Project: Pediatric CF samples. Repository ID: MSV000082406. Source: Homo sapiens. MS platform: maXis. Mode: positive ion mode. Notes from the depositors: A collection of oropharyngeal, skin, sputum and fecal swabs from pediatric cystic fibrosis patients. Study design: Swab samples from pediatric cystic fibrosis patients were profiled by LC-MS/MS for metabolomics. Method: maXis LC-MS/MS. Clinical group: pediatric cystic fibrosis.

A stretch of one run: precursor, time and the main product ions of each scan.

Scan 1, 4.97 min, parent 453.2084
453.2041 [9999] 451.2610 [2206] 355.1067 [1821] 450.2554 [1648] 235.1147 [1416] 338.1583 [1127] 151.1079 [1069] 335.9654 [973] 271.0974 [944] 337.0404 [925] 288.9656 [915] 255.1432 [906] 225.0970 [896] 268.0569 [886] 352.9699 [886] 395.1945 [876] 233.1291 [867] 191.0785 [857] 211.0618 [857] 277.0887 [848] 201.0506 [790] 310.9098 [790] 181.0863 [781] 291.1550 [781] 194.1318 [771] 226.1251 [771] 273.0614 [761] 297.0942 [761] 333.0891 [703] 415.2329 [703] 139.0735 [684] 247.1677 [684] 263.1197 [684] 138.0520 [674] 137.0565 [665] 335.1937 [665]

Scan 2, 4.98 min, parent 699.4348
387.2016 [9999] 369.1918 [9096] 388.2033 [1759] 353.2276 [1560] 365.1403 [1544] 367.1976 [1299] 387.2523 [1262] 172.1198 [1204] 427.2272 [864] 389.1792 [848] 370.1886 [764] 359.1870 [738] 287.1083 [676] 415.0282 [670] 267.1727 [612] 385.2352 [607] 371.2254 [602] 385.1217 [586] 237.1264 [571] 270.1617 [565] 349.1543 [555] 244.1399 [550] 159.1214 [539] 358.1208 [539] 391.0891 [539] 373.1916 [524] 610.8242 [524] 413.1931 [513] 366.1272 [508] 135.0659 [503] 537.2317 [497] 547.0144 [497] 275.1681 [492] 530.0225 [487] 337.1082 [482] 696.4553 [476]

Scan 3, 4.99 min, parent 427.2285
427.2257 [9999] 247.0851 [3801] 229.0836 [2468] 369.1877 [2442] 351.1783 [1964] 285.1205 [1468] 219.1051 [917] 276.0882 [781] 258.0718 [760] 211.0649 [755] 301.0942 [755] 277.0727 [693] 263.0880 [677] 147.1122 [662] 388.2058 [662] 163.1161 [656] 333.1676 [656] 209.0649 [646] 370.2029 [609] 259.1289 [578] 245.1314 [562] 209.1139 [557] 425.2465 [557] 343.0361 [547] 353.2052 [531] 167.0244 [526] 355.1758 [526] 81.0758 [516] 139.1122 [511] 261.0983 [511] 329.1028 [505] 151.0368 [500] 277.1621 [500] 197.0097 [484] 231.0428 [484] 231.0982 [479]

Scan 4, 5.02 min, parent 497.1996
261.1095 [9999] 377.1555 [3342] 497.2037 [2805] 437.1745 [2712] 259.0889 [1468] 262.1125 [1285] 175.1109 [1036] 309.1206 [772] 317.1319 [720] 273.1049 [701] 387.2091 [697] 117.0662 [598] 193.1186 [598] 271.0392 [588] 494.2741 [584] 438.1792 [555] 337.1833 [541] 95.0533 [527] 147.1119 [527] 374.1880 [494] 260.1034 [466] 325.1105 [466] 379.0275 [461] 208.9740 [456] 248.0892 [442] 309.0227 [442] 341.2509 [442] 251.1655 [433] 338.0988 [433] 215.0228 [428] 245.1234 [428] 272.0619 [428] 123.0412 [414] 202.1647 [410] 249.0884 [410] 396.1550 [410]

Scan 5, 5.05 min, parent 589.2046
337.1025 [9999] 275.0882 [3100] 338.1059 [2112] 276.0960 [506] 261.1085 [452] 163.1105 [445] 275.1217 [368] 339.1047 [365] 459.1377 [365] 299.9705 [359] 431.2118 [349] 369.1583 [336] 363.0139 [330] 352.9588 [323] 175.0742 [314] 287.2275 [311] 181.1235 [298] 356.0591 [298] 179.1555 [285] 227.1194 [272] 522.1198 [272] 123.1133 [269] 351.2252 [263] 163.0804 [260] 337.1678 [250] 553.2910 [244] 304.2003 [237] 379.0655 [237] 338.9986 [231] 363.2131 [231] 454.9076 [227] 332.1835 [224] 524.3027 [224] 215.0288 [221] 520.2741 [221] 545.9748 [221]

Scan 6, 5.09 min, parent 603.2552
365.1336 [9999] 366.1372 [2282] 261.1054 [1189] 259.0934 [1029] 260.0941 [588] 331.1118 [405] 262.1084 [353] 337.1129 [295] 494.1757 [277] 189.0991 [268] 367.1404 [248] 123.1144 [230] 245.0929 [230] 472.9824 [225] 368.1353 [221] 416.2515 [218] 417.0291 [212] 141.0927 [209] 383.1824 [207] 235.1354 [205] 353.2387 [205] 263.1247 [198] 357.9840 [198] 293.1618 [196] 227.1244 [189] 324.0825 [189] 395.1255 [187] 503.1698 [187] 365.0341 [185] 315.0426 [182] 412.2336 [180] 248.1307 [178] 309.1234 [178] 394.0769 [178] 305.1720 [176] 446.1881 [176]

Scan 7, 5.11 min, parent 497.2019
259.0929 [9999] 261.1060 [8793] 377.1540 [2007] 437.1778 [1750] 497.2072 [1294] 337.1034 [973] 495.2537 [819] 260.0970 [707] 262.1140 [670] 438.1729 [661] 230.0910 [656] 495.3246 [610] 387.9102 [582] 133.0910 [531] 95.0497 [526] 301.1009 [526] 373.1831 [521] 327.1131 [507] 256.0859 [475] 191.1146 [470] 215.1441 [470] 235.1579 [461] 222.1549 [442] 317.1263 [442] 359.1010 [438] 375.2116 [438] 105.0324 [419] 351.1998 [419] 176.1096 [414] 147.1159 [405] 168.1405 [405] 367.1452 [405] 317.1657 [391] 171.0980 [386] 208.1032 [368] 259.1515 [368]

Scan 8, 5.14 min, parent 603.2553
365.1333 [9999] 261.1082 [2302] 366.1411 [2278] 337.1053 [875] 259.0924 [867] 263.1177 [635] 262.1085 [416] 372.6865 [354] 260.1016 [319] 582.6549 [305] 291.1518 [303] 319.2390 [303] 489.1587 [303] 534.0508 [267] 411.1582 [265] 465.0247 [265] 164.9218 [259] 442.5436 [254] 487.1897 [254] 273.1044 [251] 237.0757 [243] 265.1365 [243] 227.1209 [240] 425.1455 [238] 587.3532 [238] 443.1491 [232] 178.1123 [227] 285.1021 [227] 391.1832 [216] 179.1088 [213] 301.1664 [205] 455.0827 [205] 241.1764 [200] 269.1055 [200] 447.2185 [200] 394.2303 [192]

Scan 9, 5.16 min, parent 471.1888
261.1074 [9999] 233.0771 [3908] 245.0725 [2568] 301.0993 [2230] 262.1154 [1824] 123.0808 [1660] 263.0799 [1603] 173.0941 [1554] 333.2435 [1418] 371.2249 [1380] 281.0688 [1274] 225.1413 [1187] 283.0860 [1168] 125.1019 [1120] 207.0002 [1120] 227.0561 [1042] 241.1459 [965] 452.0287 [965] 217.0814 [956] 219.1037 [956] 147.1209 [946] 223.0994 [946] 252.0817 [936] 291.9590 [936] 149.0617 [917] 324.2123 [888] 171.0806 [878] 185.1168 [878] 285.0573 [878] 205.1086 [868] 443.1611 [850] 354.8610 [840] 111.1103 [830] 141.1260 [792] 154.0047 [782] 199.1149 [782]

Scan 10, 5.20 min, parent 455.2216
455.2237 [9999] 229.0925 [2436] 285.1187 [2318] 247.1030 [1600] 211.0848 [1091] 227.1285 [983] 286.1196 [867] 267.1104 [564] 248.1048 [542] 230.0960 [424] 231.0917 [423] 381.1768 [397] 125.0954 [387] 287.1143 [304] 249.0967 [270] 191.0764 [256] 245.1429 [254] 303.1291 [231] 257.1154 [225] 193.0711 [222] 401.1902 [213] 383.1703 [205] 437.2100 [205] 85.0684 [204] 207.0870 [198] 107.0853 [195] 210.0613 [195] 212.0777 [192] 153.0905 [188] 228.0721 [182] 171.0976 [180] 86.0574 [177] 229.1343 [176] 399.1796 [174] 219.0861 [171] 268.1189 [170]

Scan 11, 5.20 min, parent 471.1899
263.0777 [9999] 245.0667 [9442] 261.1086 [6933] 227.0556 [4523] 301.0918 [3916] 471.1938 [2971] 233.0720 [2109] 333.1735 [1716] 283.0858 [1598] 209.0467 [1485] 189.1140 [1418] 262.1168 [1382] 284.0862 [1189] 107.0831 [1114] 172.1053 [1003] 210.0499 [981] 179.0344 [921] 285.1931 [921] 219.0559 [892] 375.2246 [876] 296.0941 [862] 160.9895 [839] 229.1272 [832] 269.1194 [817] 117.0894 [803] 303.1001 [795] 385.2162 [795] 95.0499 [787] 308.9587 [773] 227.1391 [743] 276.0841 [743] 221.0331 [713] 109.0656 [698] 134.1011 [684] 181.0983 [669] 259.0939 [669]

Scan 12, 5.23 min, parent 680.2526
365.1342 [9999] 337.1026 [4638] 366.1384 [2236] 338.1062 [931] 353.2307 [792] 351.2106 [523] 367.1427 [362] 339.1106 [233] 387.2061 [224] 352.2133 [178] 367.2068 [157] 371.2261 [145] 369.1927 [106] 247.0798 [101]

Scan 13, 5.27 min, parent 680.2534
365.1346 [9999] 337.1027 [4162] 366.1391 [1819] 338.1075 [930] 351.2148 [234] 353.2301 [231] 243.0990 [206] 367.1408 [187] 352.2213 [149] 339.1021 [109]

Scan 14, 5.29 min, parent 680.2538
365.1344 [9999] 337.1040 [6269] 366.1377 [2722] 338.1064 [1093] 351.2155 [656] 353.2277 [399] 367.1427 [330] 339.1083 [242] 247.0834 [187] 352.2135 [138] 243.1021 [136] 371.2286 [105]

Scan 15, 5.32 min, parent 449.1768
449.1799 [9999] 333.0909 [4226] 233.0699 [1319] 334.0953 [1300] 149.0591 [1227] 249.1164 [877] 329.1387 [810] 283.1399 [804] 215.0241 [699] 141.0168 [669] 125.0624 [657] 255.1010 [650] 247.0874 [644] 377.2283 [619] 421.0861 [595] 163.0729 [577] 197.0067 [577] 282.8425 [571] 397.1051 [558] 415.2184 [552] 293.1760 [540] 205.0495 [534] 317.0536 [534] 260.1476 [521] 361.2660 [521] 399.2602 [515] 141.1283 [503] 195.1131 [503] 259.1140 [503] 408.0715 [503] 164.0757 [497] 262.1461 [491] 317.1339 [478] 433.2110 [466] 159.0949 [460] 241.1409 [460]

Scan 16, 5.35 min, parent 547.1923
337.1028 [9999] 338.1046 [1953] 233.0788 [1069] 149.0978 [233] 545.3561 [155] 545.3047 [154] 147.1136 [148] 333.0544 [143] 314.1237 [139] 339.1096 [136] 509.1208 [136] 369.2805 [132] 122.1022 [126] 229.2555 [121] 347.1430 [121] 239.0495 [117] 315.1882 [116] 282.1786 [113] 223.0916 [112] 251.0866 [112] 435.1093 [112] 91.0575 [109] 319.1898 [109] 337.1908 [109] 189.1102 [108] 184.0657 [107] 331.1923 [105] 433.9711 [105] 303.1293 [104] 348.8887 [104] 349.1577 [103] 215.0671 [101] 433.2170 [100]

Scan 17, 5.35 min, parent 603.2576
365.1359 [9999] 261.1093 [2001] 366.1390 [1788] 337.1044 [1102] 367.1337 [986] 149.0579 [546] 365.1842 [501] 225.1094 [475] 191.0321 [433] 261.1841 [427] 601.3259 [394] 385.9604 [388] 305.1588 [369] 457.3204 [336] 289.1421 [320] 601.2875 [310] 95.0859 [304] 205.1256 [301] 456.8256 [301] 459.2745 [297] 119.0886 [291] 207.1315 [291] 291.1593 [288] 324.1638 [285] 163.0745 [281] 262.1139 [281] 367.2064 [281] 243.1380 [262] 433.2808 [262] 173.0993 [255] 191.0699 [255] 259.0639 [255] 491.3222 [249] 514.1437 [249] 209.0924 [246] 391.2415 [236]

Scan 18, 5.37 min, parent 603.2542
365.1331 [9999] 366.1381 [2335] 261.1093 [2289] 337.1042 [1129] 367.1506 [1087] 365.2281 [811] 407.0598 [535] 165.1347 [433] 161.0965 [402] 151.0933 [399] 213.1145 [392] 291.1510 [381] 215.1295 [370] 601.3152 [356] 402.0129 [353] 234.0789 [349] 151.1125 [346] 325.1022 [346] 372.1169 [332] 284.9620 [329] 409.0751 [329] 233.0704 [325] 179.1379 [311] 149.0638 [304] 465.0112 [301] 332.0844 [297] 339.0683 [297] 476.0205 [294] 517.1227 [290] 494.3863 [287] 89.0594 [283] 355.1750 [283] 409.1569 [276] 299.1608 [273] 600.3100 [273] 367.3039 [269]

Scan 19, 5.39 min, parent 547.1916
337.1049 [9999] 338.1080 [1645] 233.0764 [1063] 234.0785 [357] 337.1477 [319] 545.3599 [277] 339.1049 [171] 365.1380 [169] 405.0035 [160] 485.2913 [160] 477.1321 [151] 155.1447 [148] 164.9301 [147] 351.2513 [144] 335.1838 [138] 218.0785 [133] 165.0929 [131] 474.2170 [131] 191.1414 [127] 352.2192 [127] 183.1356 [124] 184.0810 [124] 456.1138 [124] 223.1009 [122] 235.0869 [120] 417.1047 [116] 465.2919 [113] 169.0880 [111] 316.9367 [109] 261.0990 [108] 311.2068 [108] 275.1626 [106] 506.2504 [106] 352.8405 [104] 330.0745 [103] 143.1217 [102]

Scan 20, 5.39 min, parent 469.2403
261.1057 [9999] 367.1947 [5842] 233.0783 [5419] 212.1577 [5279] 215.0186 [4954] 350.2164 [4905] 143.0829 [4675] 123.1165 [4625] 214.1013 [4531] 321.0549 [4486] 197.0987 [4440] 203.0511 [4440] 83.0507 [4391] 233.0027 [4251] 125.0247 [4161] 141.0905 [4161] 98.1043 [4111] 251.1482 [4066] 317.0683 [3972] 467.2219 [3926] 181.0079 [3785] 450.9461 [3737] 173.0559 [3692] 225.1050 [3598] 227.1267 [3598] 411.2958 [3598] 295.0232 [3552] 231.0491 [3505] 283.0798 [3505] 366.2130 [3505] 451.2977 [3505] 311.1585 [3365] 189.1093 [3318] 389.0450 [3271] 193.0809 [3223] 467.2598 [3223]

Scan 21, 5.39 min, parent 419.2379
419.2394 [9999] 215.0211 [1759] 319.1488 [1454] 358.1373 [1351] 149.0241 [1222] 167.0514 [1157] 296.1320 [1055] 353.1724 [1055] 179.0049 [1009] 417.2359 [944] 398.3234 [917] 189.1604 [898] 109.1009 [889] 175.0845 [889] 340.8312 [861] 138.0988 [843] 233.0865 [815] 355.2113 [806] 349.1309 [787] 199.0727 [741] 195.0801 [713] 399.1312 [704] 365.2526 [695] 287.1170 [676] 230.2860 [657] 359.1779 [657] 177.0866 [648] 217.1488 [648] 189.1134 [630] 182.0502 [620] 283.1476 [620] 364.1447 [620] 124.0404 [611] 149.0604 [611] 377.2561 [602] 319.1946 [583]

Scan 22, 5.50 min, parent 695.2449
365.1337 [9999] 353.0980 [9433] 366.1392 [2337] 354.1021 [1754] 337.1042 [932] 338.1044 [460] 367.1313 [430] 243.0967 [389] 239.1505 [328] 227.1269 [238] 365.1889 [225] 363.2119 [216] 363.1837 [213] 232.0803 [202] 349.1675 [202] 381.2008 [202] 399.0883 [197] 351.1768 [190] 548.7012 [185] 274.1466 [173] 452.2307 [173] 121.0660 [169] 343.1194 [169] 336.2318 [168] 381.1010 [168] 411.1617 [166] 496.1997 [166] 501.2693 [166] 177.1123 [164] 676.2481 [164] 537.2569 [162] 605.0488 [161] 111.0798 [159] 178.1259 [159] 517.2412 [159] 292.1146 [157]

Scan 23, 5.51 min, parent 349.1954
121.0283 [9999] 165.0534 [6830] 149.0593 [5302] 105.0342 [1224] 122.0330 [736] 150.0636 [653] 237.0965 [448] 222.1237 [428] 225.0935 [411] 203.0722 [404] 199.0443 [398] 229.0815 [388] 257.0666 [384] 201.1245 [371] 229.1262 [345] 232.0795 [341] 275.1510 [338] 189.0412 [325] 285.0814 [318] 81.0682 [302] 223.1163 [302] 91.0590 [295] 111.0449 [295] 327.0360 [285] 231.0162 [278] 187.0972 [265] 311.1985 [265] 133.1022 [262] 194.8757 [259] 108.0957 [255] 166.0542 [255] 213.0126 [255] 95.0824 [252] 159.1124 [249] 242.1318 [249] 281.1319 [242]

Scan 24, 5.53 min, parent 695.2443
353.0980 [9999] 365.1351 [9076] 366.1367 [1789] 354.1002 [1332] 337.1035 [947] 338.1068 [543] 365.1926 [373] 135.0785 [362] 381.1213 [343] 261.1105 [301] 363.1808 [293] 379.1561 [247] 262.1263 [243] 353.1607 [214] 117.0736 [213] 339.1442 [211] 367.2112 [209] 284.8483 [201] 119.0782 [193] 149.1043 [191] 198.1615 [178] 361.1663 [178] 482.2233 [178] 323.0713 [176] 354.2318 [176] 381.1923 [176] 385.1188 [174] 386.1671 [174] 303.2176 [172] 363.2144 [172] 380.2379 [170] 352.9479 [168] 677.3707 [168] 450.0971 [166] 469.0435 [166] 692.4722 [166]

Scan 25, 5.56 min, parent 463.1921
463.1924 [9999] 347.1152 [1424] 460.3264 [1206] 233.0718 [925] 251.0647 [812] 365.1701 [725] 81.0354 [706] 145.0799 [694] 211.0610 [662] 461.2465 [662] 107.0853 [656] 357.2571 [650] 145.0298 [644] 314.2476 [562] 218.8520 [550] 445.3227 [550] 461.2963 [550] 419.2726 [544] 164.9197 [531] 225.1028 [525] 228.1263 [506] 299.1823 [506] 433.2339 [506] 215.0314 [487] 230.1039 [487] 227.1225 [475] 226.0581 [469] 107.0464 [463] 243.1053 [463] 233.0347 [456] 351.1931 [456] 370.2041 [450] 349.2338 [444] 389.1853 [444] 461.2014 [444] 252.1031 [438]

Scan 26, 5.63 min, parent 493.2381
493.2389 [9999] 285.1150 [1200] 227.1301 [868] 351.1903 [752] 164.9170 [710] 428.9754 [700] 228.1004 [611] 217.0241 [605] 165.0134 [595] 229.0963 [574] 355.1261 [568] 384.2191 [568] 491.2923 [558] 151.0742 [537] 433.1425 [521] 130.0748 [511] 250.1134 [511] 340.2319 [489] 115.0747 [474] 393.0557 [474] 491.2399 [474] 225.1221 [458] 281.0854 [458] 129.0770 [442] 165.0536 [431] 261.0717 [431] 287.1969 [431] 372.1064 [431] 245.0684 [426] 293.1574 [426] 230.9402 [416] 112.0465 [395] 211.0782 [395] 337.2227 [395] 208.1108 [384] 94.0706 [379]

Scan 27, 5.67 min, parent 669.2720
353.0971 [9999] 337.1035 [9491] 669.2745 [8363] 609.2476 [5532] 549.2256 [2614] 489.2048 [2311] 354.1011 [2209] 338.1073 [1617] 353.1883 [1409] 227.1401 [1307] 147.0829 [1194] 347.1852 [1188] 164.9206 [1134] 228.1406 [1027] 550.2522 [842] 187.1099 [812] 98.1070 [800] 287.1597 [764] 583.5106 [723] 552.2358 [687] 490.2059 [680] 186.1397 [663] 247.1304 [657] 279.2308 [657] 87.0501 [633] 149.0057 [633] 283.1420 [633] 181.1175 [621] 247.0316 [609] 119.0866 [603] 184.1330 [597] 566.8328 [597] 323.1397 [591] 610.2173 [579] 339.0912 [573] 235.1624 [567]

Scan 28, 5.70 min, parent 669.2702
337.1019 [9999] 669.2778 [7929] 609.2573 [5151] 549.2321 [4118] 353.0992 [3767] 338.1092 [2705] 489.2137 [2649] 371.2091 [2595] 429.1846 [2585] 550.2389 [2114] 354.0916 [2023] 610.2467 [1985] 353.2028 [1911] 227.1411 [1875] 353.2290 [1745] 427.2010 [1671] 183.1149 [1191] 337.2398 [1163] 373.2115 [1117] 667.2549 [1117] 327.0829 [1080] 666.4467 [1034] 611.2632 [997] 233.1474 [988] 247.1598 [979] 468.6871 [942] 137.0574 [933] 138.1342 [933] 233.0764 [905] 287.1535 [905] 339.2362 [905] 170.1039 [886] 527.2169 [886] 219.0609 [877] 355.0800 [877] 246.1622 [868]

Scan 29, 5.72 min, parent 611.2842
365.1334 [9999] 366.1385 [2023] 337.1080 [1316] 233.0749 [506] 243.0990 [425] 609.3434 [425] 356.2444 [407] 489.2096 [407] 287.1575 [389] 283.1856 [368] 319.2124 [353] 153.0679 [350] 309.2521 [338] 133.0893 [335] 287.1966 [335] 383.2022 [326] 155.1070 [317] 237.1808 [314] 424.9785 [302] 303.1003 [299] 356.1708 [299] 337.2255 [293] 367.0013 [293] 608.3735 [293] 131.0861 [290] 210.1149 [290] 211.0608 [287] 183.1056 [281] 271.1737 [281] 387.3280 [275] 437.0478 [275] 528.2598 [275] 593.0467 [275] 227.1252 [272] 283.0836 [269] 247.2074 [266]

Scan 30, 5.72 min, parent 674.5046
365.1347 [9999] 163.0764 [4035] 337.1007 [3134] 149.0586 [2247] 639.4750 [1936] 109.0992 [1561] 253.1610 [1402] 333.2050 [1178] 133.0880 [1019] 177.1145 [962] 212.1473 [742] 359.1771 [742] 221.1402 [701] 227.1246 [696] 345.2013 [645] 357.1951 [630] 427.2328 [630] 123.1258 [589] 255.0500 [589] 435.2332 [573] 486.0830 [573] 159.1020 [568] 349.1845 [563] 395.1483 [563] 575.9920 [563] 129.0711 [553] 338.1278 [553] 235.1471 [543] 314.1791 [543] 131.0673 [538] 110.1044 [527] 201.1639 [522] 264.1614 [522] 315.1237 [502] 366.1415 [496] 409.2367 [492]

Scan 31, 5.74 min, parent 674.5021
365.1335 [9999] 163.0745 [5483] 337.0993 [2785] 149.0601 [1799] 359.1452 [1247] 133.0863 [1163] 177.1115 [729] 178.1158 [672] 366.1416 [672] 335.1769 [650] 435.2709 [637] 671.3436 [628] 356.2461 [615] 359.2103 [606] 639.4697 [588] 266.1800 [570] 343.1564 [566] 221.1310 [535] 93.0681 [517] 105.0343 [504] 328.6861 [504] 97.0952 [495] 329.2055 [491] 361.2358 [486] 334.1723 [451] 211.1653 [442] 224.1029 [438] 338.1895 [438] 169.0490 [433] 219.1295 [429] 233.2348 [429] 329.0991 [429] 221.1045 [424] 151.1511 [420] 125.1313 [416] 355.2430 [411]

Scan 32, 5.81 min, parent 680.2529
365.1340 [9999] 337.1026 [5976] 366.1377 [2859] 338.1075 [1346] 367.1354 [424] 339.1060 [244] 243.0984 [118]

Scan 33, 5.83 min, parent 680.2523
365.1342 [9999] 337.1035 [5371] 366.1377 [2490] 338.1078 [731] 367.1432 [380] 367.1118 [200] 365.2346 [158] 368.1482 [108]

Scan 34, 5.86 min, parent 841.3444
841.3450 [9999] 781.3307 [4865] 782.3229 [1438] 338.1065 [1092] 601.2710 [947] 400.2149 [829] 783.3307 [822] 351.1940 [801] 397.2171 [760] 641.3250 [746] 301.1480 [719] 128.0767 [684] 244.1451 [670] 261.1121 [670] 365.1417 [670] 190.1593 [663] 463.2685 [663] 803.9676 [657] 539.9961 [649] 639.5123 [649] 525.3192 [643] 826.4434 [629] 339.1850 [594] 439.3088 [594] 183.1157 [587] 513.1913 [580] 253.1535 [574] 825.0897 [567] 434.1968 [560] 494.9916 [560] 221.0049 [553] 619.2391 [553] 129.0695 [539] 453.0768 [539] 162.0945 [532] 394.2188 [525]

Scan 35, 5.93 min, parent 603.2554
365.1351 [9999] 261.1131 [2413] 601.3615 [931] 366.1328 [893] 337.1054 [701] 415.2315 [691] 89.0599 [630] 161.0073 [597] 141.1014 [574] 262.1241 [574] 429.1047 [560] 415.0382 [546] 414.1125 [541] 363.2229 [536] 319.1854 [522] 179.1014 [517] 263.1548 [517] 429.2420 [513] 367.2418 [503] 395.2384 [494] 241.1866 [485] 227.1346 [475] 175.0970 [470] 307.0999 [461] 262.1057 [456] 149.1334 [452] 145.0288 [447] 426.3491 [433] 229.1518 [414] 323.1714 [414] 352.1782 [409] 434.2932 [405] 571.3135 [405] 193.1176 [400] 431.2459 [400] 495.2260 [390]

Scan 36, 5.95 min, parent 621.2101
307.0911 [9999] 307.2228 [4162] 337.1060 [3513] 249.1787 [1451] 308.0996 [1443] 338.1078 [1213] 308.2202 [676] 365.1342 [601] 619.3690 [501] 619.4055 [456] 311.1082 [431] 125.0943 [371] 151.1517 [350] 124.0423 [347] 477.1654 [332] 440.3188 [326] 207.1390 [323] 559.0265 [323] 195.1702 [320] 317.1347 [317] 93.0726 [305] 338.2417 [305] 288.1524 [302] 307.1663 [302] 465.2198 [302] 410.9436 [290] 503.1793 [287] 304.1559 [284] 460.2642 [284] 265.1070 [278] 322.1381 [278] 365.9357 [278] 131.0050 [272] 402.0278 [272] 292.9542 [269] 602.3953 [269]

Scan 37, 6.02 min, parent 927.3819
927.3849 [9999] 923.0233 [2029] 924.0252 [2023] 867.3657 [1963] 337.1047 [1518] 261.1061 [1394] 868.3622 [1132] 924.9916 [909] 233.0763 [884] 750.8047 [877] 303.1659 [857] 575.1526 [818] 189.1096 [746] 410.2162 [746] 498.1904 [720] 369.1768 [713] 579.3419 [680] 391.1877 [654] 338.1044 [608] 199.1122 [602] 807.3130 [602] 217.1161 [595] 613.1425 [576] 726.5831 [576] 227.0942 [569] 523.2977 [569] 143.0721 [543] 177.0512 [543] 666.3255 [543] 809.3580 [543] 807.3611 [536] 259.1498 [524] 263.1859 [517] 303.1057 [517] 434.2501 [517] 125.0987 [504]

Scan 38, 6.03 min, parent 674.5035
365.1366 [9999] 163.0755 [6625] 337.1043 [3745] 149.0573 [3733] 221.1390 [1794] 197.1909 [1788] 105.0331 [1400] 335.2150 [1094] 362.1735 [949] 177.1082 [891] 133.0828 [845] 315.1188 [845] 227.1286 [821] 359.1693 [787] 175.0944 [776] 309.2429 [758] 334.1483 [712] 361.2327 [706] 351.0822 [695] 329.1554 [683] 225.2280 [677] 364.1465 [677] 109.1012 [665] 316.1294 [665] 258.9130 [660] 315.1568 [660] 389.0519 [613] 337.2281 [608] 404.1401 [602] 269.1503 [590] 233.1498 [584] 294.1616 [573] 195.1093 [567] 363.2533 [561] 477.1982 [555] 576.1906 [555]

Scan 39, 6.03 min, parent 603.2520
365.1323 [9999] 366.1338 [4216] 227.1310 [1888] 337.0999 [1778] 397.2204 [1699] 245.1472 [1503] 261.1099 [1448] 101.0587 [1416] 601.3790 [1274] 593.3738 [912] 440.2103 [873] 238.1598 [850] 171.0992 [834] 420.2419 [818] 412.2354 [810] 293.2145 [795] 330.9441 [779] 262.0993 [771] 316.2030 [771] 261.1839 [763] 496.2195 [763] 545.3540 [756] 262.0738 [708] 290.2098 [708] 338.2047 [708] 317.1689 [684] 333.2039 [677] 414.2351 [669] 587.2758 [669] 601.3224 [669] 167.1070 [661] 291.1907 [661] 471.2570 [653] 193.1227 [645] 197.0267 [637] 385.0213 [637]

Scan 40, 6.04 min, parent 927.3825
927.3810 [9999] 923.0146 [1695] 867.3660 [1527] 868.3635 [649] 924.0281 [629] 869.3656 [561] 233.0808 [411] 925.0060 [396] 611.2963 [381] 486.2462 [373] 337.1002 [298] 366.2164 [292] 163.1107 [280] 437.1921 [280] 265.1390 [274] 834.0370 [272] 125.0945 [261] 808.3395 [261] 338.1077 [256] 567.2510 [256] 81.0328 [254] 277.1705 [251] 660.5397 [251] 443.1201 [246] 479.1242 [241] 291.1565 [233] 120.9868 [230] 545.2651 [225] 628.0075 [220] 399.7034 [212] 684.3248 [212] 488.7288 [210] 827.5225 [207] 468.9373 [204] 676.7155 [204] 294.6801 [202]
